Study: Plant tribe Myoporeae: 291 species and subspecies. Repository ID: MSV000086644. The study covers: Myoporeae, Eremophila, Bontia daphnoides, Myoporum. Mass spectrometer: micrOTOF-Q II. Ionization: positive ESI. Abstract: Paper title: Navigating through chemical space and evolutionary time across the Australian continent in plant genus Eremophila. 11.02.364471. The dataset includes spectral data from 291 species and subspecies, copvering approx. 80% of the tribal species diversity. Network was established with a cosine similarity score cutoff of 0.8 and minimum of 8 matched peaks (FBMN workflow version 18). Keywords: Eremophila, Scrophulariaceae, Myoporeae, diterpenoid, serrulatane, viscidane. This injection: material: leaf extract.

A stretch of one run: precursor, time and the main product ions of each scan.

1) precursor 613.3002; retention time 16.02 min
95.085[7]
103.053[7]
109.101[7]
131.049[100]
132.052[7]
163.039[45]
187.147[8]
201.164[7]
229.161[8]
229.188[8]
257.225[45]
258.225[14]
285.219[39]
286.228[8]
293.080[6]
311.091[29]
312.094[10]
447.262[7]

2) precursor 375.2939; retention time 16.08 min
69.069[61]
81.070[58]
83.085[82]
85.100[49]
95.085[60]
97.063[49]
97.101[100]
109.100[40]
111.080[38]
111.116[41]
121.099[39]
125.097[53]
135.118[49]
139.110[42]
149.130[51]
247.240[80]
265.254[44]
357.297[68]

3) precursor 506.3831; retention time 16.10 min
95.089[100]
163.158[71]
323.132[76]
355.229[96]
378.147[78]
378.269[72]
422.300[75]

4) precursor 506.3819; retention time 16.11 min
151.119[97]
405.292[86]
417.347[100]

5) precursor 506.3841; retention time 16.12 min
215.150[35]
259.185[34]
300.185[100]
301.201[29]
427.293[40]
442.989[36]

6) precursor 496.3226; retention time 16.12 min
86.095[6]
104.106[79]
105.111[7]
184.072[100]
185.080[13]
274.227[5]
419.262[7]
449.742[5]
478.352[7]

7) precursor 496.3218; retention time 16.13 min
81.070[7]
86.095[6]
104.106[78]
124.109[4]
124.997[4]
184.074[100]
184.165[4]
199.151[4]
313.273[7]
478.334[9]
485.668[5]

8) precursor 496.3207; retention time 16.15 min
71.074[3]
86.101[7]
104.106[78]
125.001[3]
184.074[100]
185.084[5]
189.119[3]
225.125[3]
313.272[4]
328.188[3]
478.318[6]

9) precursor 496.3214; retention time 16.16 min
86.097[6]
104.107[79]
105.106[4]
184.073[100]
184.172[3]
185.084[7]
244.126[4]
258.098[5]
419.334[5]
478.312[6]
479.334[3]

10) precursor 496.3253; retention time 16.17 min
60.081[3]
86.096[5]
87.102[4]
104.106[82]
105.112[6]
124.999[3]
184.072[100]
185.078[5]
239.244[3]
258.110[6]
313.294[5]
366.385[3]
478.319[12]
478.384[5]

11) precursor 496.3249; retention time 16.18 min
104.107[85]
105.111[3]
184.074[100]
185.075[9]
209.193[4]
258.111[4]
313.257[5]
478.326[9]

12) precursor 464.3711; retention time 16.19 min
104.102[25]
147.042[100]
163.037[39]
225.129[21]
248.105[23]
258.185[43]
277.129[21]

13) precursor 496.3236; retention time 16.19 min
71.076[4]
86.096[3]
104.107[100]
105.114[5]
162.102[3]
175.105[4]
184.072[98]
185.076[8]
243.094[3]
258.103[4]
313.273[4]
478.322[7]
479.328[4]
479.403[6]

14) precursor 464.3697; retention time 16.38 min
96.084[88]
157.110[100]
201.177[78]
213.198[74]

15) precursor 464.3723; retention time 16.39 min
173.120[100]
301.217[78]

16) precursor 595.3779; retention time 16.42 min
105.070[10]
109.100[12]
131.085[18]
143.084[12]
213.153[11]
231.175[24]
255.207[27]
256.211[11]
259.168[31]
273.222[31]
301.217[44]
319.229[10]
335.254[57]
336.258[14]
337.284[11]
577.386[100]
578.393[58]
579.387[12]

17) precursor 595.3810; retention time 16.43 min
109.102[21]
131.085[15]
143.082[16]
145.102[20]
159.114[9]
185.130[10]
213.167[14]
231.168[19]
255.214[15]
256.218[17]
259.169[42]
273.220[34]
301.215[54]
302.221[11]
335.260[40]
577.385[100]
578.391[48]
579.410[13]

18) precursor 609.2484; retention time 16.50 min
109.101[100]
131.081[87]
149.078[72]
189.180[96]
191.108[72]
199.197[76]
590.427[79]

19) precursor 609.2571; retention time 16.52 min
145.095[59]
161.096[66]
199.164[67]
207.140[60]
217.152[59]
219.145[69]
255.206[100]
271.222[77]
273.238[69]
283.205[100]
284.210[63]
364.231[61]
385.755[61]
431.347[66]
581.211[72]
589.412[63]

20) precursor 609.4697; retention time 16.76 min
109.103[8]
113.096[9]
147.112[9]
149.136[7]
159.115[7]
161.132[24]
173.134[11]
179.149[9]
189.153[8]
199.146[7]
201.163[12]
259.246[16]
269.225[69]
270.228[17]
271.297[9]
287.237[100]
288.241[17]
288.282[11]

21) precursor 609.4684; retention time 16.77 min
95.086[19]
133.100[8]
147.118[11]
149.134[8]
151.112[7]
159.117[8]
161.132[26]
163.153[9]
175.151[8]
201.162[20]
259.244[9]
260.250[8]
269.226[70]
270.225[17]
287.236[100]
287.339[8]
288.235[20]
288.292[10]

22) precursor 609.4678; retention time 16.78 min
95.081[10]
109.102[13]
123.118[13]
127.117[10]
147.115[12]
149.134[11]
161.132[38]
175.149[11]
199.150[10]
201.171[15]
215.178[10]
227.174[12]
259.243[18]
260.247[10]
269.226[82]
270.230[22]
287.236[100]
288.252[20]

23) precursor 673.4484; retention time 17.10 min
95.084[14]
131.089[13]
255.208[54]
256.213[16]
273.215[47]
274.218[15]
283.205[63]
301.216[100]
302.220[15]
319.226[15]
601.436[96]
602.431[54]
602.517[15]
617.423[14]
619.433[74]
619.520[19]
620.441[35]
621.452[16]

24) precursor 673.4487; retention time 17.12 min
131.082[12]
199.150[14]
245.150[13]
255.208[57]
256.215[15]
273.222[62]
274.218[17]
283.203[69]
284.209[17]
299.198[14]
301.216[98]
302.219[28]
319.225[14]
601.428[100]
602.419[41]
603.436[13]
619.441[76]
620.439[37]

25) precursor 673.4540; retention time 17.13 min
109.103[12]
145.099[14]
231.135[12]
255.208[39]
256.205[10]
273.224[46]
283.207[40]
284.204[14]
299.212[13]
301.214[100]
302.225[15]
601.421[74]
602.424[36]
602.492[18]
603.422[11]
618.425[10]
619.432[48]
620.451[23]

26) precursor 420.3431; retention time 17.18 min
94.074[60]
214.167[75]
231.178[59]
336.268[41]
352.294[100]

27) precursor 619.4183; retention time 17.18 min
123.118[12]
133.096[10]
145.100[15]
147.122[12]
199.144[9]
233.159[9]
245.151[37]
255.210[78]
256.216[18]
273.219[37]
274.225[10]
283.202[49]
284.209[13]
301.213[56]
555.426[10]
584.434[10]
601.426[100]
602.421[56]

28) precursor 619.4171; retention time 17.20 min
109.104[9]
131.084[13]
145.100[18]
199.143[15]
227.139[13]
245.153[33]
255.206[87]
256.212[10]
273.218[44]
283.205[65]
284.204[21]
301.214[63]
302.223[9]
555.412[15]
583.424[14]
601.424[100]
602.425[58]
603.428[12]

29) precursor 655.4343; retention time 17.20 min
105.068[9]
109.101[13]
131.083[10]
199.146[10]
245.153[28]
255.209[60]
256.207[11]
273.221[46]
274.223[12]
283.205[56]
284.211[12]
301.214[55]
302.222[17]
319.223[12]
583.414[10]
601.425[100]
602.424[50]
603.424[12]

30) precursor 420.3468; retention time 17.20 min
91.051[19]
146.101[25]
163.105[21]
214.156[100]
215.165[25]
282.216[31]
284.230[32]

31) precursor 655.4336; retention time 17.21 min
109.102[13]
131.082[9]
145.100[11]
159.118[8]
199.145[8]
245.154[27]
255.210[62]
256.211[15]
273.223[29]
283.204[52]
284.209[10]
301.216[57]
302.220[14]
319.229[10]
601.424[100]
602.422[50]
603.435[15]
619.427[13]

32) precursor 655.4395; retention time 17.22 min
109.100[8]
131.083[7]
159.115[9]
199.147[10]
245.153[29]
255.209[56]
256.215[8]
273.218[26]
274.228[9]
283.203[53]
284.207[17]
301.217[43]
302.223[9]
319.231[8]
601.421[100]
602.425[57]
603.438[7]
619.431[14]

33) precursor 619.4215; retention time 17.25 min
135.113[10]
145.100[11]
159.118[18]
199.152[17]
245.156[19]
246.151[9]
255.208[61]
256.213[17]
273.224[23]
283.203[63]
284.208[13]
301.212[31]
583.406[11]
601.420[100]
602.427[40]
602.534[12]
603.464[11]
619.413[11]

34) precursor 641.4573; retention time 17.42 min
95.084[10]
111.117[9]
149.059[9]
179.107[46]
191.107[10]
193.122[26]
201.164[13]
205.121[12]
207.136[11]
219.139[20]
233.153[12]
247.168[24]
257.226[100]
258.229[20]
285.221[42]
286.224[9]
303.230[97]
304.233[20]

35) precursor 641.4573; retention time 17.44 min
109.101[11]
111.116[8]
165.091[9]
179.106[40]
191.106[8]
193.122[32]
201.163[13]
205.122[11]
207.137[14]
219.137[22]
233.154[10]
247.168[24]
257.226[100]
258.229[20]
285.220[39]
286.222[8]
303.231[93]
304.236[18]

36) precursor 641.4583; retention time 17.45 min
95.085[8]
109.101[9]
111.116[9]
179.107[38]
191.107[8]
193.121[31]
201.163[12]
205.121[10]
207.138[13]
219.137[21]
233.152[12]
247.169[26]
257.225[100]
258.229[19]
285.219[37]
286.224[8]
303.230[95]
304.233[20]

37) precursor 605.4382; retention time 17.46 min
95.085[12]
109.101[16]
111.117[13]
149.059[20]
179.106[30]
191.108[17]
193.123[26]
201.164[34]
207.135[11]
219.138[19]
233.153[15]
247.171[19]
257.224[100]
258.228[18]
285.220[62]
286.226[17]
303.232[56]
304.235[15]

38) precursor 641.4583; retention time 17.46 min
95.086[8]
109.101[9]
111.116[8]
149.059[8]
179.107[44]
191.107[9]
193.122[28]
201.164[13]
205.122[9]
207.137[11]
219.136[22]
233.153[12]
247.168[26]
257.226[100]
258.230[19]
285.220[38]
303.230[96]
304.234[19]

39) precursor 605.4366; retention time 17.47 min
97.100[12]
109.099[15]
137.132[12]
147.118[11]
149.061[20]
179.106[38]
187.147[13]
191.107[17]
193.122[42]
201.163[40]
219.137[30]
247.166[25]
257.224[100]
258.230[22]
285.220[55]
286.221[14]
303.231[68]
304.232[13]

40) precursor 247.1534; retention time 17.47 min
79.053[20]
81.069[24]
91.053[15]
93.070[26]
95.086[16]
105.070[27]
107.086[30]
109.102[13]
119.086[21]
121.101[13]
131.089[13]
133.099[20]
145.101[61]
159.116[38]
161.131[17]
173.129[13]
201.164[100]
202.164[16]

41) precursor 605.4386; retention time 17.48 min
95.085[12]
111.115[11]
123.118[14]
149.059[21]
179.105[33]
191.107[22]
193.122[39]
201.164[41]
207.139[15]
219.139[24]
247.169[23]
257.225[100]
258.230[24]
267.209[12]
285.220[71]
286.220[18]
303.230[74]
304.234[13]

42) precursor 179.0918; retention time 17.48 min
67.054[12]
77.039[26]
79.053[36]
81.069[6]
91.055[53]
92.054[8]
93.069[11]
95.051[7]
95.085[8]
105.070[100]
106.074[6]
107.048[6]
107.085[7]
117.072[6]
119.049[6]
133.100[70]
134.104[9]
161.109[7]

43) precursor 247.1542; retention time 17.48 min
81.069[22]
91.052[10]
93.070[23]
95.085[23]
105.068[34]
107.086[18]
109.102[15]
119.086[15]
121.101[15]
131.087[25]
133.102[14]
145.102[43]
146.109[8]
147.111[8]
159.116[26]
161.135[9]
201.163[100]
202.170[12]

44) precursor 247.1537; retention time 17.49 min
67.053[11]
81.072[16]
91.055[14]
93.072[25]
95.085[21]
105.071[27]
107.085[27]
109.102[15]
119.084[19]
121.100[18]
131.086[16]
133.099[13]
145.100[47]
159.116[24]
161.135[8]
173.132[13]
201.163[100]
202.167[13]

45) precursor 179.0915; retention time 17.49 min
65.037[7]
67.054[11]
69.070[6]
77.037[18]
79.054[48]
81.071[11]
91.055[75]
92.056[14]
93.071[17]
95.089[5]
103.052[7]
105.070[100]
106.073[5]
107.084[7]
119.048[6]
131.087[9]
132.086[6]
133.100[49]

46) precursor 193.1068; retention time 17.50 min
67.053[27]
77.037[18]
79.054[55]
80.055[9]
81.070[39]
91.054[59]
93.068[33]
105.069[100]
106.076[10]
107.084[11]
109.063[7]
117.066[15]
119.086[43]
121.103[11]
133.063[12]
145.099[8]
147.116[47]
175.111[19]

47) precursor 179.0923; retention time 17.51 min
65.037[9]
77.037[26]
79.054[28]
80.059[5]
81.068[5]
91.054[76]
92.057[6]
93.069[16]
95.054[8]
105.040[8]
105.069[100]
106.081[5]
119.081[8]
131.086[7]
133.101[58]
134.103[7]
159.079[4]
161.104[7]

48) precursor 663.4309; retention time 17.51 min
231.117[2]
269.176[2]
313.334[2]
325.215[58]
326.216[14]
343.223[100]
344.228[19]
361.264[3]
499.460[2]
615.348[2]
644.442[2]

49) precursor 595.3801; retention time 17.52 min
109.100[15]
131.086[16]
145.101[14]
171.114[11]
199.145[18]
213.161[12]
231.173[16]
245.155[9]
255.207[34]
256.204[10]
259.168[45]
260.163[8]
273.222[32]
283.214[8]
301.214[34]
577.389[100]
578.406[46]
579.392[11]

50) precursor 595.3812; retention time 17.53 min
109.103[17]
127.109[14]
131.086[33]
143.085[11]
145.100[14]
171.116[18]
189.095[12]
213.166[19]
231.175[20]
241.159[17]
255.207[42]
259.167[54]
273.218[51]
273.262[13]
283.210[14]
301.216[61]
577.389[100]
578.381[68]

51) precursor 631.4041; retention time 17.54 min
131.086[9]
145.102[12]
146.120[6]
147.140[8]
159.117[8]
189.091[7]
213.158[7]
231.166[12]
233.184[8]
255.208[17]
259.169[18]
273.220[28]
301.217[54]
302.206[7]
319.233[8]
577.384[100]
578.400[35]
595.401[10]

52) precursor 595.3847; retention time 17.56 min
109.098[12]
131.086[13]
133.101[9]
145.101[18]
159.118[9]
189.089[8]
199.145[15]
213.169[7]
231.175[9]
245.248[7]
255.206[16]
259.171[38]
273.220[36]
301.210[26]
302.208[8]
577.384[100]
578.389[35]
579.388[8]

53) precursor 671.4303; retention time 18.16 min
131.082[11]
145.094[10]
185.124[8]
199.170[7]
253.193[18]
255.207[21]
271.204[43]
273.217[26]
274.216[7]
299.200[23]
301.214[35]
317.209[14]
318.211[9]
319.221[7]
617.415[100]
618.417[52]
619.432[21]
635.426[11]

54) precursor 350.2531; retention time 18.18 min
95.084[14]
107.086[20]
111.078[14]
121.100[36]
131.085[15]
137.094[30]
153.088[32]
159.115[46]
163.115[15]
163.145[40]
173.132[47]
191.142[28]
213.128[36]
273.218[16]
283.204[100]
284.206[32]
301.208[34]
302.226[14]

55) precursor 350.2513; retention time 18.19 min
81.069[22]
107.085[17]
119.083[12]
121.102[21]
137.096[28]
149.132[11]
153.090[22]
159.115[18]
163.149[33]
173.133[27]
191.143[21]
199.153[11]
213.126[34]
214.134[12]
283.202[100]
284.208[15]
301.218[24]
302.216[13]

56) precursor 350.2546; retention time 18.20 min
69.069[20]
93.069[16]
107.084[19]
121.099[22]
137.095[19]
147.117[12]
149.151[14]
153.092[21]
159.114[29]
161.134[13]
163.149[17]
173.129[40]
191.144[28]
213.127[36]
255.209[14]
283.203[100]
284.199[14]
301.216[27]

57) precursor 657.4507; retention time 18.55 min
81.069[10]
121.101[11]
135.118[11]
145.103[9]
149.130[10]
159.112[13]
245.153[13]
255.206[17]
256.215[13]
257.226[61]
273.217[25]
285.222[47]
301.215[36]
302.218[10]
303.230[43]
603.432[100]
603.588[13]
604.430[38]

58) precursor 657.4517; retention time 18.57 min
137.096[9]
147.116[10]
151.127[9]
159.119[12]
255.208[20]
257.224[63]
258.230[10]
273.218[27]
274.228[12]
285.217[30]
286.217[10]
301.211[43]
302.219[16]
303.229[38]
304.232[13]
603.440[100]
604.444[54]
605.450[10]

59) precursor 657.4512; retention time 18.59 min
81.069[10]
95.086[10]
145.099[10]
147.116[8]
213.161[9]
255.215[8]
257.224[73]
258.228[8]
273.217[25]
285.217[40]
286.220[10]
301.214[39]
303.230[59]
304.242[9]
319.226[9]
603.441[100]
604.443[37]
605.446[8]

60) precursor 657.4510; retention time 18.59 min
109.100[14]
145.100[14]
159.117[9]
201.162[10]
255.210[16]
257.225[59]
258.229[15]
273.215[28]
274.228[8]
285.217[43]
286.229[9]
301.215[42]
302.218[16]
303.231[50]
304.236[12]
603.444[100]
604.444[44]
605.456[10]

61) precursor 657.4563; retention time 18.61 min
135.118[9]
201.165[11]
247.168[8]
255.213[20]
257.224[57]
258.231[12]
267.214[12]
273.220[24]
285.220[38]
286.222[15]
301.217[39]
302.218[16]
303.228[35]
304.244[11]
603.440[100]
604.447[37]
604.543[9]
605.442[13]

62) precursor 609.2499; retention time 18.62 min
131.073[36]
145.103[55]
149.150[48]
181.098[100]
201.185[46]
219.169[48]
257.221[50]
283.202[50]
285.248[37]
321.290[37]
350.297[35]
591.443[35]

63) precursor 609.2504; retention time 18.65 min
69.083[70]
147.051[63]
273.190[63]
289.165[63]
301.217[60]
392.257[71]
513.266[65]
591.259[100]
592.350[80]

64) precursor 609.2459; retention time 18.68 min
175.074[53]
228.153[52]
283.204[100]
292.199[70]

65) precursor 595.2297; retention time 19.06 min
127.072[83]
173.098[100]
259.165[92]
260.161[79]
285.053[69]
289.204[75]
295.133[74]
380.010[74]
535.241[72]
566.438[99]
593.436[94]

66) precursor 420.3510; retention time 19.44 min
95.083[53]
110.099[45]
147.105[97]
148.102[59]
163.041[100]
163.136[42]
201.133[59]
283.249[47]

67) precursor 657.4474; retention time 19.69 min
119.081[9]
121.097[13]
131.084[9]
173.126[11]
201.161[11]
255.207[15]
257.226[49]
258.227[19]
273.219[25]
285.216[45]
301.210[28]
303.231[50]
304.230[10]
319.221[9]
321.305[13]
603.434[100]
604.439[49]
605.438[15]

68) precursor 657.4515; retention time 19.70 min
95.085[6]
109.099[10]
131.085[9]
135.113[8]
159.122[8]
161.131[10]
255.211[15]
257.226[47]
258.232[15]
273.218[21]
285.219[28]
301.214[39]
302.223[6]
303.229[59]
304.239[11]
603.436[100]
604.432[33]
605.441[12]

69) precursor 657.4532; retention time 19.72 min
109.100[10]
121.098[10]
147.117[8]
255.208[16]
257.223[51]
258.228[11]
273.220[17]
275.231[9]
285.219[27]
301.215[37]
302.216[13]
303.231[61]
303.301[8]
304.234[11]
319.224[11]
603.439[100]
604.446[33]
605.447[10]

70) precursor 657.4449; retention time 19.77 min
109.100[8]
145.108[7]
149.128[7]
161.133[8]
255.214[6]
257.223[73]
258.237[12]
273.221[31]
285.217[30]
285.260[13]
286.228[11]
301.219[24]
303.230[57]
304.229[17]
319.224[7]
603.439[100]
604.442[36]
605.450[8]

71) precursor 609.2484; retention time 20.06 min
213.129[61]
226.148[60]
255.212[62]
257.216[83]
259.165[61]
289.163[60]
485.174[56]
503.236[64]
559.232[66]
591.255[100]
607.457[81]

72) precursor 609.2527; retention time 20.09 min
81.069[71]
105.067[49]
133.099[45]
245.157[47]
257.214[57]
550.249[77]
590.471[52]
591.262[100]
591.389[65]
592.259[73]
592.464[49]

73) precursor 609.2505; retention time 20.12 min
145.107[33]
183.119[45]
257.219[48]
271.198[45]
329.235[33]
531.236[37]
549.246[39]
550.237[39]
577.208[39]
577.256[38]
591.255[100]
592.250[69]
607.028[35]
607.264[50]

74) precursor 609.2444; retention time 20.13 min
229.158[29]
398.255[33]
491.292[27]
513.248[27]
531.224[27]
591.245[100]
592.306[30]
